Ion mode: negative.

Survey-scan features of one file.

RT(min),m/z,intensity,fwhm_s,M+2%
3.95,444.671,1.7e1,9,-
3.96,359.707,1.8e1,8,-
3.96,217.820,1.6e1,10,-
3.98,301.777,3.4e1,14,-
3.98,357.711,1.8e1,13,-
4.00,360.711,3.0e1,19,-
4.00,237.864,1.8e1,10,-
4.00,218.819,1.7e1,18,-
4.01,142.891,2.2e1,16,-
4.01,447.666,1.7e1,7,-
4.01,101.965,1.2e1,8,-
4.03,298.785,2.8e1,17,-
4.03,202.889,2.3e1,4,-
4.05,190.879,2.7e1,39,-
4.05,436.674,1.8e1,8,-
4.06,220.822,2.2e1,4,-
4.06,401.791,1.5e1,16,-
4.08,270.851,2.9e1,11,-
4.08,299.779,2.7e1,19,-
4.10,296.777,2.4e1,13,-
4.10,309.775,2.3e1,9,-
4.12,140.896,2.1e1,6,-
4.13,148.894,1.6e1,16,-
4.15,446.919,3.0e1,5,-
4.15,741.704,1.3e1,5,-
4.25,240.855,2.9e1,7,-
4.29,216.815,1.3e1,7,-
4.30,246.847,2.2e1,6,-
4.34,298.788,3.5e1,8,-
4.34,429.788,2.5e1,6,-
4.34,148.897,2.0e1,15,-
4.34,496.712,1.9e1,6,-
4.34,238.855,1.7e1,8,-
4.35,270.856,2.3e1,8,-
4.35,507.596,1.8e1,7,-
4.35,166.883,1.7e1,10,-
4.35,408.700,1.1e1,6,-
4.37,246.926,3.1e1,21,-
4.37,174.892,1.7e1,8,-
4.37,186.880,1.2e1,6,-
